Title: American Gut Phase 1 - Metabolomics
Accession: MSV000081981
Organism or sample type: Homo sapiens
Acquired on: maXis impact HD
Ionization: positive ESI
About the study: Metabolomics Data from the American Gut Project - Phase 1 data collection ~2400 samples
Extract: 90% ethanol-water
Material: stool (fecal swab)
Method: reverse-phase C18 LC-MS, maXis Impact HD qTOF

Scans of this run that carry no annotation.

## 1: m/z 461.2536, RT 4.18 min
mz:95.0507, intensity:68
mz:143.0862, intensity:63
mz:159.0819, intensity:76
mz:168.0856, intensity:86
mz:173.0653, intensity:69
mz:184.0889, intensity:68
mz:184.1208, intensity:76
mz:185.1340, intensity:68
mz:186.1048, intensity:86
mz:193.0597, intensity:86
mz:193.1255, intensity:82
mz:195.1181, intensity:89
mz:199.0725, intensity:66
mz:205.1007, intensity:99
mz:229.1216, intensity:102
mz:239.1044, intensity:66
mz:249.1199, intensity:65
mz:250.1308, intensity:101
mz:263.1434, intensity:65
mz:271.1061, intensity:66
mz:285.1806, intensity:73
mz:298.2212, intensity:69
mz:301.1868, intensity:72
mz:361.2222, intensity:93
mz:362.2084, intensity:88
mz:379.2342, intensity:184
mz:389.2067, intensity:132
mz:407.2234, intensity:310
mz:408.2218, intensity:216
mz:425.2330, intensity:290
mz:426.2374, intensity:109
mz:443.2490, intensity:349
mz:459.2282, intensity:103
mz:459.2629, intensity:72
mz:459.3073, intensity:66
mz:461.2560, intensity:999

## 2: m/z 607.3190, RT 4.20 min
mz:107.0668, intensity:62
mz:147.1224, intensity:75
mz:148.0759, intensity:434
mz:149.0829, intensity:110
mz:155.0974, intensity:77
mz:166.0857, intensity:999
mz:167.0898, intensity:145
mz:168.1047, intensity:81
mz:201.1344, intensity:70
mz:210.0761, intensity:71
mz:226.1235, intensity:66
mz:228.0757, intensity:68
mz:250.1192, intensity:60
mz:273.1637, intensity:211
mz:282.1311, intensity:62
mz:291.1375, intensity:71
mz:291.1678, intensity:460
mz:292.1793, intensity:93
mz:293.1770, intensity:128
mz:296.2252, intensity:64
mz:299.1321, intensity:68
mz:301.1587, intensity:169
mz:306.1591, intensity:90
mz:357.0955, intensity:71
mz:420.1778, intensity:77
mz:425.1145, intensity:60
mz:452.2209, intensity:84
mz:482.2255, intensity:130
mz:567.7827, intensity:60
mz:589.2982, intensity:70
mz:592.3518, intensity:71
mz:599.7416, intensity:64
mz:604.2044, intensity:79
mz:605.2559, intensity:68
mz:605.3080, intensity:163
mz:607.3136, intensity:610

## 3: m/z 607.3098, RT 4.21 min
mz:147.0679, intensity:97
mz:148.0742, intensity:255
mz:166.0844, intensity:999
mz:167.0883, intensity:133
mz:173.0799, intensity:97
mz:213.0413, intensity:94
mz:226.2191, intensity:100
mz:239.1226, intensity:107
mz:248.0903, intensity:107
mz:273.1682, intensity:188
mz:291.1688, intensity:857
mz:293.1848, intensity:398
mz:299.1413, intensity:181
mz:301.1522, intensity:188
mz:302.1874, intensity:142
mz:304.1643, intensity:136
mz:333.1919, intensity:100
mz:365.1127, intensity:97
mz:374.1601, intensity:100
mz:377.1930, intensity:116
mz:408.2018, intensity:103
mz:439.1180, intensity:94
mz:482.2192, intensity:113
mz:483.2270, intensity:100
mz:493.0596, intensity:103
mz:546.2789, intensity:120
mz:550.3721, intensity:97
mz:564.0330, intensity:94
mz:569.3473, intensity:120
mz:573.3211, intensity:123
mz:586.1576, intensity:103
mz:587.2776, intensity:233
mz:589.2914, intensity:207
mz:598.3837, intensity:126
mz:605.3161, intensity:126
mz:607.3057, intensity:679

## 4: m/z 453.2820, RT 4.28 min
mz:85.0302, intensity:53
mz:85.0659, intensity:53
mz:107.0823, intensity:45
mz:112.0865, intensity:53
mz:130.0667, intensity:50
mz:133.0958, intensity:53
mz:137.0576, intensity:46
mz:143.0863, intensity:61
mz:157.0648, intensity:45
mz:161.1357, intensity:45
mz:167.1223, intensity:50
mz:171.1053, intensity:46
mz:178.0802, intensity:53
mz:195.1168, intensity:86
mz:210.1206, intensity:68
mz:227.1806, intensity:70
mz:245.1266, intensity:46
mz:256.1548, intensity:48
mz:273.2233, intensity:48
mz:289.0943, intensity:50
mz:293.2181, intensity:45
mz:298.1514, intensity:56
mz:320.2613, intensity:53
mz:329.6903, intensity:56
mz:335.1465, intensity:126
mz:347.2843, intensity:56
mz:352.2691, intensity:46
mz:379.2995, intensity:50
mz:406.2712, intensity:60
mz:406.3080, intensity:65
mz:410.8876, intensity:66
mz:413.0308, intensity:53
mz:416.2709, intensity:53
mz:437.2148, intensity:50
mz:451.2557, intensity:111
mz:453.2846, intensity:999

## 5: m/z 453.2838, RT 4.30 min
mz:89.0637, intensity:45
mz:99.0731, intensity:43
mz:121.0972, intensity:35
mz:129.0724, intensity:40
mz:141.0677, intensity:35
mz:143.9646, intensity:40
mz:147.0822, intensity:33
mz:153.0914, intensity:40
mz:156.0980, intensity:39
mz:197.1313, intensity:44
mz:200.1007, intensity:40
mz:205.1152, intensity:36
mz:207.1360, intensity:34
mz:217.0810, intensity:35
mz:240.1897, intensity:35
mz:272.0928, intensity:34
mz:274.1828, intensity:45
mz:295.1276, intensity:55
mz:309.1165, intensity:40
mz:325.2537, intensity:44
mz:333.6579, intensity:50
mz:340.0008, intensity:40
mz:343.1458, intensity:35
mz:351.2533, intensity:35
mz:379.2978, intensity:63
mz:381.6578, intensity:55
mz:389.1319, intensity:46
mz:397.0755, intensity:38
mz:408.1685, intensity:34
mz:409.1664, intensity:34
mz:416.1723, intensity:38
mz:429.1567, intensity:34
mz:429.3084, intensity:40
mz:433.3314, intensity:50
mz:451.2711, intensity:46
mz:453.2832, intensity:999

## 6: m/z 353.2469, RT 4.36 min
mz:95.0847, intensity:445
mz:141.0959, intensity:300
mz:145.0992, intensity:472
mz:158.1059, intensity:282
mz:171.1122, intensity:291
mz:173.1058, intensity:245
mz:173.1264, intensity:272
mz:175.1140, intensity:254
mz:183.1170, intensity:263
mz:185.1326, intensity:463
mz:190.9055, intensity:309
mz:194.1077, intensity:254
mz:196.1206, intensity:490
mz:197.1263, intensity:545
mz:209.1328, intensity:500
mz:211.1515, intensity:608
mz:219.1032, intensity:336
mz:227.1432, intensity:309
mz:235.1499, intensity:463
mz:244.1228, intensity:391
mz:245.1512, intensity:318
mz:247.1548, intensity:336
mz:248.1501, intensity:254
mz:253.1560, intensity:481
mz:271.1698, intensity:999
mz:283.1780, intensity:254
mz:285.1825, intensity:400
mz:298.1787, intensity:318
mz:301.2166, intensity:590
mz:311.1943, intensity:563
mz:317.2289, intensity:427
mz:335.2377, intensity:636
mz:336.2418, intensity:363
mz:339.0455, intensity:282
mz:342.0934, intensity:272
mz:351.2083, intensity:291

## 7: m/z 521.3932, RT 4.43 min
mz:130.0868, intensity:93
mz:137.1363, intensity:76
mz:140.0151, intensity:68
mz:144.0919, intensity:91
mz:147.1114, intensity:114
mz:168.1074, intensity:70
mz:173.1289, intensity:125
mz:175.1440, intensity:68
mz:177.1263, intensity:110
mz:184.1137, intensity:68
mz:201.1278, intensity:91
mz:211.1516, intensity:97
mz:232.1805, intensity:72
mz:237.1572, intensity:78
mz:238.1643, intensity:82
mz:261.1501, intensity:103
mz:269.1883, intensity:118
mz:297.2278, intensity:74
mz:302.0797, intensity:76
mz:320.8766, intensity:76
mz:321.1588, intensity:76
mz:321.2452, intensity:70
mz:325.1085, intensity:78
mz:381.1880, intensity:76
mz:439.3528, intensity:72
mz:454.2146, intensity:80
mz:469.3387, intensity:72
mz:485.3705, intensity:387
mz:486.3799, intensity:74
mz:502.3410, intensity:101
mz:503.3841, intensity:152
mz:504.3855, intensity:103
mz:519.1842, intensity:74
mz:519.2815, intensity:160
mz:519.3157, intensity:173
mz:521.3981, intensity:999

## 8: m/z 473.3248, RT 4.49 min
mz:82.0673, intensity:89
mz:115.0776, intensity:60
mz:121.1031, intensity:93
mz:127.0256, intensity:60
mz:137.0603, intensity:60
mz:145.1646, intensity:69
mz:147.0824, intensity:79
mz:147.1126, intensity:62
mz:149.0963, intensity:60
mz:155.1037, intensity:72
mz:175.0201, intensity:67
mz:189.1489, intensity:69
mz:198.9915, intensity:60
mz:215.1072, intensity:60
mz:217.0800, intensity:72
mz:220.0593, intensity:60
mz:221.1940, intensity:93
mz:240.9872, intensity:65
mz:246.1141, intensity:69
mz:259.0813, intensity:60
mz:262.9641, intensity:89
mz:337.2063, intensity:84
mz:341.1664, intensity:67
mz:347.1250, intensity:65
mz:352.1955, intensity:96
mz:370.2042, intensity:74
mz:391.0545, intensity:62
mz:415.2124, intensity:60
mz:425.7998, intensity:72
mz:428.2455, intensity:62
mz:439.2627, intensity:65
mz:448.0167, intensity:79
mz:471.1962, intensity:115
mz:471.3014, intensity:84
mz:471.3369, intensity:74
mz:473.3247, intensity:999

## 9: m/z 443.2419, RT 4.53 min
mz:81.0688, intensity:500
mz:87.0411, intensity:655
mz:105.0726, intensity:724
mz:125.0956, intensity:465
mz:127.0765, intensity:534
mz:135.0824, intensity:482
mz:171.1133, intensity:706
mz:187.0744, intensity:551
mz:197.1347, intensity:741
mz:206.0820, intensity:689
mz:213.1244, intensity:586
mz:227.1069, intensity:620
mz:232.1445, intensity:500
mz:251.0322, intensity:517
mz:253.1053, intensity:551
mz:257.2003, intensity:689
mz:263.1573, intensity:465
mz:267.1123, intensity:586
mz:268.1874, intensity:568
mz:279.1028, intensity:568
mz:288.1603, intensity:482
mz:306.1979, intensity:500
mz:319.2001, intensity:741
mz:325.2072, intensity:534
mz:342.2359, intensity:586
mz:361.2252, intensity:603
mz:365.1758, intensity:637
mz:371.2702, intensity:517
mz:391.2822, intensity:620
mz:395.2262, intensity:482
mz:407.2245, intensity:844
mz:408.2278, intensity:534
mz:425.2454, intensity:999
mz:426.2376, intensity:551
mz:440.2226, intensity:672
mz:441.2125, intensity:517

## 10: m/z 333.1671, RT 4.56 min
mz:81.0665, intensity:74
mz:119.0877, intensity:60
mz:123.1152, intensity:77
mz:125.0966, intensity:83
mz:133.0524, intensity:86
mz:141.1311, intensity:74
mz:145.1036, intensity:89
mz:161.0712, intensity:129
mz:191.1106, intensity:117
mz:192.0952, intensity:106
mz:196.0571, intensity:103
mz:209.1660, intensity:103
mz:212.0677, intensity:74
mz:219.1046, intensity:94
mz:219.1416, intensity:80
mz:227.2047, intensity:109
mz:228.2021, intensity:72
mz:237.0890, intensity:69
mz:253.9974, intensity:77
mz:255.1694, intensity:80
mz:271.0784, intensity:52
mz:297.1938, intensity:92
mz:298.2245, intensity:54
mz:299.0599, intensity:100
mz:304.1201, intensity:117
mz:313.0495, intensity:137
mz:315.2320, intensity:97
mz:331.1370, intensity:74
mz:333.1700, intensity:999

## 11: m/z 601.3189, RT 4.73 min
mz:115.0568, intensity:59
mz:124.0750, intensity:41
mz:133.0820, intensity:40
mz:142.0735, intensity:41
mz:142.9385, intensity:37
mz:166.0864, intensity:44
mz:170.9008, intensity:40
mz:180.9913, intensity:34
mz:183.1189, intensity:56
mz:188.1106, intensity:60
mz:189.1397, intensity:40
mz:193.1009, intensity:33
mz:203.0683, intensity:41
mz:209.0360, intensity:45
mz:216.1614, intensity:55
mz:217.1597, intensity:34
mz:334.1562, intensity:62
mz:347.1927, intensity:36
mz:372.2181, intensity:40
mz:372.3232, intensity:34
mz:405.3111, intensity:44
mz:409.2328, intensity:38
mz:436.8253, intensity:59
mz:437.2311, intensity:34
mz:437.3337, intensity:34
mz:467.2276, intensity:51
mz:498.2900, intensity:40
mz:512.1901, intensity:37
mz:544.3059, intensity:38
mz:554.8911, intensity:40
mz:560.3515, intensity:48
mz:580.2209, intensity:42
mz:583.4275, intensity:42
mz:599.2679, intensity:186
mz:599.3577, intensity:67
mz:601.3179, intensity:999

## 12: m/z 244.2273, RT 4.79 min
mz:76.0372, intensity:131
mz:129.0655, intensity:64
mz:168.0665, intensity:126
mz:170.9552, intensity:64
mz:173.0985, intensity:62
mz:174.0675, intensity:56
mz:183.0808, intensity:78
mz:184.9285, intensity:70
mz:187.0942, intensity:46
mz:198.2236, intensity:91
mz:212.0580, intensity:99
mz:224.9059, intensity:134
mz:227.1344, intensity:67
mz:242.2526, intensity:75
mz:244.2288, intensity:999

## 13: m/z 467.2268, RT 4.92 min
mz:117.0723, intensity:74
mz:119.0891, intensity:83
mz:135.1135, intensity:82
mz:147.1175, intensity:332
mz:148.1194, intensity:54
mz:189.1639, intensity:56
mz:195.0887, intensity:54
mz:215.1728, intensity:56
mz:217.0894, intensity:66
mz:217.1041, intensity:82
mz:227.1403, intensity:94
mz:234.0638, intensity:54
mz:249.1740, intensity:56
mz:257.1887, intensity:67
mz:286.1939, intensity:74
mz:324.6922, intensity:83
mz:339.1937, intensity:69
mz:347.1910, intensity:85
mz:349.2076, intensity:77
mz:398.2538, intensity:64
mz:407.1914, intensity:112
mz:408.2095, intensity:56
mz:409.1809, intensity:107
mz:411.2626, intensity:62
mz:412.2905, intensity:70
mz:413.3086, intensity:75
mz:429.3009, intensity:320
mz:430.2880, intensity:58
mz:430.3086, intensity:69
mz:431.3070, intensity:102
mz:439.2158, intensity:56
mz:449.2978, intensity:56
mz:455.1463, intensity:56
mz:465.2088, intensity:176
mz:465.2649, intensity:260
mz:467.2275, intensity:999

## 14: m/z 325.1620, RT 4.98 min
mz:81.0643, intensity:37
mz:97.0627, intensity:37
mz:123.1141, intensity:162
mz:124.1184, intensity:38
mz:137.0577, intensity:40
mz:139.0693, intensity:44
mz:145.1046, intensity:34
mz:151.1084, intensity:41
mz:152.9521, intensity:52
mz:182.0989, intensity:32
mz:183.1056, intensity:46
mz:195.1213, intensity:40
mz:203.0851, intensity:34
mz:203.1356, intensity:35
mz:243.1649, intensity:35
mz:262.1130, intensity:46
mz:263.1588, intensity:188
mz:265.1406, intensity:154
mz:265.1790, intensity:124
mz:266.1228, intensity:40
mz:266.1506, intensity:31
mz:279.2318, intensity:40
mz:285.1353, intensity:50
mz:323.1058, intensity:34
mz:323.1415, intensity:46
mz:323.1859, intensity:290
mz:325.1642, intensity:999

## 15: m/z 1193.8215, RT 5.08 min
mz:413.2661, intensity:999
mz:414.2701, intensity:266
mz:415.2719, intensity:33
mz:803.5424, intensity:338
mz:804.5498, intensity:176
mz:805.5483, intensity:44

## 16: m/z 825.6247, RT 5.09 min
mz:168.0359, intensity:35
mz:213.1649, intensity:40
mz:215.1787, intensity:47
mz:309.2590, intensity:396
mz:310.2645, intensity:74
mz:311.2735, intensity:43
mz:327.2707, intensity:55
mz:337.2498, intensity:128
mz:338.2464, intensity:34
mz:355.2633, intensity:423
mz:356.2659, intensity:153
mz:357.2673, intensity:36
mz:371.2577, intensity:112
mz:373.2728, intensity:534
mz:374.2747, intensity:122
mz:375.2858, intensity:49
mz:389.2660, intensity:94
mz:390.2740, intensity:40
mz:391.2845, intensity:999
mz:392.2868, intensity:260
mz:410.2594, intensity:32
mz:417.3248, intensity:37
mz:418.3398, intensity:39
mz:431.2294, intensity:44
mz:432.2476, intensity:35
mz:433.2411, intensity:47
mz:436.3455, intensity:36
mz:437.2455, intensity:35
mz:604.3856, intensity:33
mz:605.3975, intensity:35
mz:605.8918, intensity:60

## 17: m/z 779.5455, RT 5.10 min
mz:145.1013, intensity:55
mz:199.1481, intensity:32
mz:215.1798, intensity:37
mz:245.1538, intensity:33
mz:309.2573, intensity:362
mz:310.2612, intensity:84
mz:325.2532, intensity:50
mz:337.2518, intensity:125
mz:338.2558, intensity:35
mz:355.2634, intensity:472
mz:356.2661, intensity:108
mz:371.2589, intensity:144
mz:372.2614, intensity:31
mz:373.2732, intensity:530
mz:374.2765, intensity:124
mz:389.2686, intensity:106
mz:390.2697, intensity:30
mz:391.2839, intensity:999
mz:392.2878, intensity:224

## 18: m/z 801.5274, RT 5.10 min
mz:309.2570, intensity:71
mz:355.2639, intensity:92
mz:356.2649, intensity:35
mz:373.2730, intensity:139
mz:374.2771, intensity:48
mz:391.2840, intensity:288
mz:392.2870, intensity:100
mz:408.3088, intensity:136
mz:409.3155, intensity:47
mz:411.2504, intensity:670
mz:412.2538, intensity:179
mz:413.2657, intensity:999
mz:414.2696, intensity:240
mz:415.2727, intensity:33
mz:801.5262, intensity:77

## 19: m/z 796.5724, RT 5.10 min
mz:215.1792, intensity:31
mz:309.2582, intensity:199
mz:310.2594, intensity:50
mz:325.2521, intensity:184
mz:326.2569, intensity:36
mz:337.2531, intensity:79
mz:353.2460, intensity:49
mz:355.2632, intensity:304
mz:356.2646, intensity:100
mz:371.2578, intensity:399
mz:372.2612, intensity:114
mz:373.2734, intensity:401
mz:374.2780, intensity:97
mz:389.2691, intensity:220
mz:390.2688, intensity:53
mz:391.2835, intensity:640
mz:392.2871, intensity:152
mz:406.2953, intensity:318
mz:407.2995, intensity:91
mz:408.3096, intensity:298
mz:409.3148, intensity:61
mz:411.2504, intensity:999
mz:412.2535, intensity:146
mz:413.2662, intensity:440

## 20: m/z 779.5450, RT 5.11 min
mz:145.1017, intensity:71
mz:147.1167, intensity:57
mz:149.1338, intensity:35
mz:161.1304, intensity:36
mz:199.1472, intensity:67
mz:213.1627, intensity:50
mz:215.1789, intensity:58
mz:245.1544, intensity:41
mz:307.2430, intensity:46
mz:309.2570, intensity:411
mz:310.2610, intensity:104
mz:325.2517, intensity:307
mz:326.2550, intensity:89
mz:327.2651, intensity:51
mz:335.2364, intensity:34
mz:337.2518, intensity:126
mz:338.2560, intensity:39
mz:353.2472, intensity:149
mz:354.2502, intensity:53
mz:355.2628, intensity:561
mz:356.2662, intensity:119
mz:371.2582, intensity:761
mz:372.2620, intensity:212
mz:373.2734, intensity:589
mz:374.2778, intensity:142
mz:389.2697, intensity:601
mz:390.2718, intensity:139
mz:391.2838, intensity:999
mz:392.2871, intensity:193
mz:393.2910, intensity:34

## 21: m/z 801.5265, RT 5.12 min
mz:355.2627, intensity:51
mz:373.2729, intensity:57
mz:391.2847, intensity:103
mz:408.3105, intensity:37
mz:411.2504, intensity:999
mz:412.2534, intensity:275
mz:413.2656, intensity:523
mz:414.2695, intensity:128
mz:799.5140, intensity:47
mz:801.5309, intensity:65

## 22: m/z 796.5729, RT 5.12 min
mz:309.2587, intensity:66
mz:325.2528, intensity:112
mz:326.2565, intensity:37
mz:353.2480, intensity:51
mz:355.2628, intensity:82
mz:371.2582, intensity:314
mz:372.2625, intensity:59
mz:373.2745, intensity:86
mz:389.2690, intensity:212
mz:390.2731, intensity:60
mz:391.2847, intensity:174
mz:392.2901, intensity:46
mz:406.2954, intensity:293
mz:407.2970, intensity:91
mz:408.3115, intensity:93
mz:411.2506, intensity:999
mz:412.2534, intensity:193
mz:413.2662, intensity:180

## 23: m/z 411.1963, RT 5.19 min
mz:79.0523, intensity:24
mz:91.0518, intensity:24
mz:107.0857, intensity:58
mz:119.0857, intensity:27
mz:122.1043, intensity:27
mz:131.0681, intensity:22
mz:149.1310, intensity:154
mz:150.1352, intensity:34
mz:161.1019, intensity:28
mz:165.1355, intensity:26
mz:177.0506, intensity:25
mz:177.1380, intensity:34
mz:189.1579, intensity:58
mz:221.1339, intensity:22
mz:227.0215, intensity:24
mz:231.1380, intensity:25
mz:237.1102, intensity:30
mz:265.2093, intensity:22
mz:267.1700, intensity:29
mz:282.1956, intensity:26
mz:289.1766, intensity:96
mz:290.1818, intensity:24
mz:291.1938, intensity:23
mz:302.2139, intensity:28
mz:313.0078, intensity:22
mz:328.0961, intensity:29
mz:349.1946, intensity:142
mz:350.2063, intensity:63
mz:351.1792, intensity:164
mz:355.2644, intensity:50
mz:391.1532, intensity:26
mz:395.2956, intensity:72
mz:396.3102, intensity:27
mz:408.2058, intensity:31
mz:409.2194, intensity:699
mz:411.1985, intensity:999

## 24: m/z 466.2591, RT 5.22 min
mz:85.1043, intensity:72
mz:121.0987, intensity:124
mz:141.0175, intensity:77
mz:150.0111, intensity:89
mz:161.1337, intensity:82
mz:175.1122, intensity:67
mz:184.0755, intensity:104
mz:189.1596, intensity:67
mz:190.0104, intensity:139
mz:204.1545, intensity:65
mz:211.1463, intensity:67
mz:212.0030, intensity:67
mz:229.1573, intensity:99
mz:229.1817, intensity:67
mz:232.1266, intensity:70
mz:295.0912, intensity:77
mz:295.1558, intensity:85
mz:311.2586, intensity:75
mz:314.1205, intensity:67
mz:347.1911, intensity:139
mz:367.2107, intensity:117
mz:391.1552, intensity:124
mz:403.7280, intensity:70
mz:407.2128, intensity:112
mz:408.2159, intensity:224
mz:411.2899, intensity:132
mz:415.3114, intensity:70
mz:416.4138, intensity:72
mz:427.3671, intensity:75
mz:429.3050, intensity:127
mz:433.3314, intensity:87
mz:446.2882, intensity:154
mz:446.3375, intensity:67
mz:464.1910, intensity:72
mz:464.3255, intensity:109
mz:466.2592, intensity:999

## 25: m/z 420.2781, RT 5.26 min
mz:101.0965, intensity:27
mz:122.0192, intensity:33
mz:149.1026, intensity:31
mz:153.0905, intensity:32
mz:165.0721, intensity:34
mz:167.0883, intensity:28
mz:168.0338, intensity:613
mz:169.0382, intensity:48
mz:170.0317, intensity:65
mz:177.0394, intensity:31
mz:179.1475, intensity:38
mz:183.1161, intensity:52
mz:197.1557, intensity:28
mz:201.1659, intensity:30
mz:203.1433, intensity:28
mz:222.1433, intensity:27
mz:227.1767, intensity:32
mz:254.2050, intensity:31
mz:261.1977, intensity:31
mz:277.2130, intensity:27
mz:281.1753, intensity:41
mz:320.1960, intensity:33
mz:320.2218, intensity:72
mz:326.1694, intensity:27
mz:343.2493, intensity:43
mz:347.2300, intensity:33
mz:362.2303, intensity:28
mz:366.2117, intensity:61
mz:382.3017, intensity:78
mz:383.3270, intensity:54
mz:398.6651, intensity:28
mz:400.3282, intensity:40
mz:408.7963, intensity:44
mz:418.2420, intensity:35
mz:418.3376, intensity:187
mz:420.2783, intensity:999

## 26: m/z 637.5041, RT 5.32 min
mz:121.1019, intensity:36
mz:135.1182, intensity:30
mz:175.1497, intensity:31
mz:191.1797, intensity:89
mz:195.1383, intensity:36
mz:209.1900, intensity:120
mz:215.1812, intensity:32
mz:221.1537, intensity:31
mz:227.2005, intensity:583
mz:228.2042, intensity:84
mz:245.2113, intensity:86
mz:247.1682, intensity:35
mz:339.2701, intensity:47
mz:357.2789, intensity:999
mz:358.2825, intensity:263
mz:359.2852, intensity:41
mz:375.2866, intensity:89

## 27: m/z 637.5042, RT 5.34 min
mz:161.1320, intensity:34
mz:191.1798, intensity:82
mz:195.1390, intensity:34
mz:209.1892, intensity:177
mz:215.1797, intensity:36
mz:227.2010, intensity:579
mz:228.2038, intensity:76
mz:245.2112, intensity:83
mz:339.2683, intensity:62
mz:357.2781, intensity:999
mz:358.2817, intensity:276
mz:359.2859, intensity:35
mz:375.2901, intensity:75

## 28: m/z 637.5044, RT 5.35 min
mz:121.0997, intensity:34
mz:135.1156, intensity:38
mz:191.1803, intensity:94
mz:209.1895, intensity:132
mz:210.1921, intensity:44
mz:227.2004, intensity:593
mz:228.2047, intensity:77
mz:243.2103, intensity:38
mz:245.2115, intensity:81
mz:247.1703, intensity:37
mz:339.2671, intensity:75
mz:357.2781, intensity:999
mz:358.2818, intensity:243
mz:375.2891, intensity:125
mz:376.2920, intensity:41

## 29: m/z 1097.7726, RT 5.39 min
mz:339.2690, intensity:64
mz:357.2796, intensity:999
mz:358.2822, intensity:273
mz:375.2889, intensity:87
mz:785.5938, intensity:385
mz:786.5975, intensity:168
mz:787.6026, intensity:51

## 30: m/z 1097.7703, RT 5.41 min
mz:195.1382, intensity:31
mz:339.2681, intensity:61
mz:357.2791, intensity:999
mz:358.2818, intensity:249
mz:359.2855, intensity:34
mz:375.2887, intensity:89
mz:785.5943, intensity:210
mz:786.5938, intensity:113
